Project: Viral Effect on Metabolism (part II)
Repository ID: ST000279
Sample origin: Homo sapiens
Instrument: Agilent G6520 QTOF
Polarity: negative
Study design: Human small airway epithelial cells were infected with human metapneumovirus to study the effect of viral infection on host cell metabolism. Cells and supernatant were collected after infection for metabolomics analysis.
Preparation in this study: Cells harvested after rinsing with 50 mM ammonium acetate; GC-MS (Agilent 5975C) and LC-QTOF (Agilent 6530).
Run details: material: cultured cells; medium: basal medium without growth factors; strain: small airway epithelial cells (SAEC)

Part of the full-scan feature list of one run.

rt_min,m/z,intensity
11.15,273.240,1.2e3
11.15,537.330,1.2e3
11.15,273.019,1.2e3
11.17,327.017,1.8e3
11.18,221.031,1.4e3
11.20,250.038,1.2e3
11.22,501.274,1.6e3
11.22,176.930,1.3e3
11.22,390.132,1.2e3
11.23,116.999,1.4e3
11.23,564.339,1.3e3
11.23,323.201,1.3e3
11.23,557.315,1.3e3
11.23,623.365,1.2e3
11.23,450.307,1.2e3
11.25,365.230,2.4e3
11.25,431.174,1.5e3
11.25,665.346,1.4e3
11.25,590.352,1.1e3
11.27,271.029,2.2e3
11.27,405.315,1.3e3
11.28,334.147,2.1e3
11.28,280.985,2.0e3
11.28,516.280,1.7e3
11.28,156.988,1.4e3
11.30,529.288,2.4e3
11.30,232.923,1.9e3
11.30,665.340,1.6e3
11.30,321.207,1.4e3
11.30,504.274,1.4e3
11.30,468.256,1.4e3
11.32,488.270,2.0e3
11.32,647.362,1.3e3
11.32,423.096,1.2e3
11.32,629.361,1.1e3
11.35,277.056,1.7e3
11.35,444.242,1.6e3
11.35,505.275,1.4e3
11.37,263.105,1.8e3
11.37,563.348,1.3e3
11.37,469.263,1.2e3
11.38,500.261,1.5e3
11.38,347.089,1.3e3
11.38,316.064,1.3e3
11.38,527.278,1.2e3
11.40,280.988,1.7e3
11.40,664.359,1.2e3
11.42,495.280,1.7e3
11.42,289.080,1.7e3
11.42,420.250,1.6e3
11.42,254.023,1.6e3
11.42,419.241,1.4e3
11.43,583.358,1.6e3
11.43,540.312,1.4e3
11.43,397.147,1.2e3
11.43,369.104,1.2e3
11.43,306.152,1.2e3
11.45,217.004,2.2e3
11.45,497.277,1.8e3
11.45,446.260,1.7e3
11.47,502.252,2.4e3
11.47,511.309,2.0e3
11.47,287.227,1.4e3
11.48,347.211,2.0e3
11.48,195.038,1.6e3
11.48,431.178,1.4e3
11.48,491.278,1.4e3
11.48,545.296,1.3e3
11.50,462.276,2.2e3
11.50,327.014,1.5e3
11.50,537.327,1.3e3
11.50,492.288,1.3e3
11.52,265.031,1.2e3
11.53,276.050,1.9e3
11.53,289.117,1.5e3
11.55,501.267,2.0e3
11.55,665.335,1.6e3
11.55,555.305,1.2e3
11.57,663.355,2.5e3
11.57,280.985,2.2e3
11.57,469.262,1.2e3
11.58,450.302,1.7e3
11.58,317.095,1.6e3
11.58,881.024,1.3e3
11.58,377.192,1.3e3
11.58,464.276,1.2e3
11.60,195.043,1.6e3
11.60,543.298,1.5e3
11.60,420.249,1.4e3
11.60,178.983,1.3e3
11.60,502.343,1.2e3
11.60,545.289,1.2e3
11.60,539.308,1.2e3
11.62,661.370,2.5e3
11.62,337.229,1.6e3
11.62,621.358,1.4e3
11.63,476.321,2.4e3
11.63,325.194,1.2e3
11.63,545.298,1.2e3
11.65,210.920,1.4e3
11.67,330.984,2.0e3
11.67,263.102,1.8e3
11.67,505.279,1.6e3
11.67,492.294,1.2e3
11.68,460.293,2.1e3
11.68,565.317,1.4e3
11.68,563.347,1.3e3
11.70,233.001,1.4e3
11.70,156.987,1.4e3
11.70,287.099,1.2e3
11.70,485.270,1.2e3
11.70,276.222,1.2e3
11.72,491.278,1.4e3
11.72,610.352,1.3e3
11.72,518.293,1.3e3
11.73,186.975,1.3e3
11.75,431.176,1.6e3
11.75,537.335,1.6e3
11.75,530.299,1.5e3
11.75,317.095,1.5e3
11.75,406.248,1.4e3
11.75,287.222,1.4e3
11.77,263.106,1.8e3
11.77,519.292,1.4e3
11.77,273.240,1.2e3
11.78,394.975,1.4e3
11.78,405.317,1.3e3
11.78,512.310,1.2e3
11.78,498.270,1.2e3
11.80,664.349,1.5e3
11.82,230.990,2.4e3
11.82,637.349,2.0e3
11.82,499.277,1.4e3
11.82,492.283,1.2e3
11.82,217.100,1.2e3
11.82,544.296,1.2e3
11.83,477.313,1.5e3
11.83,341.031,1.5e3
11.83,495.283,1.5e3
11.85,280.988,1.8e3
11.85,369.095,1.3e3
11.87,145.034,1.2e3
11.88,267.148,1.2e3
11.90,235.110,1.4e3
11.90,491.284,1.3e3
11.90,455.120,1.2e3
11.92,255.025,2.1e3
11.92,248.049,1.9e3
11.92,457.286,1.6e3
11.92,364.237,1.5e3
11.92,254.022,1.5e3
11.92,316.061,1.2e3
11.92,269.044,1.2e3
11.93,502.251,2.3e3
11.93,276.052,1.6e3
11.93,500.265,1.4e3
11.95,540.310,1.2e3
11.97,271.027,2.1e3
11.97,446.255,1.8e3
11.97,287.226,1.6e3
11.97,756.457,1.3e3
11.97,528.269,1.2e3
11.98,511.315,2.4e3
11.98,501.266,1.8e3
11.98,289.075,1.4e3
11.98,436.277,1.2e3
12.00,486.254,2.1e3
12.00,269.243,1.5e3
12.02,472.255,2.5e3
12.02,474.264,2.3e3
12.02,380.976,1.4e3
12.02,566.314,1.3e3
12.02,441.105,1.2e3
12.03,361.188,1.6e3
12.03,495.278,1.5e3
12.03,419.236,1.3e3
12.03,367.067,1.3e3
12.03,423.326,1.2e3
12.05,456.259,1.2e3
12.07,277.056,1.8e3
12.07,516.292,1.7e3
12.08,462.274,1.9e3
12.08,178.985,1.5e3
12.08,221.030,1.4e3
12.10,499.284,1.5e3
12.10,556.318,1.3e3
12.10,235.044,1.3e3
12.12,474.260,2.2e3
12.12,619.337,1.4e3
12.12,307.012,1.3e3
12.13,269.247,1.5e3
12.13,664.343,1.5e3
12.13,318.262,1.4e3
12.13,537.327,1.4e3
12.13,495.283,1.3e3
12.15,415.267,1.4e3
12.15,504.281,1.4e3
12.15,464.289,1.3e3
12.17,468.254,1.4e3
12.18,419.244,1.5e3
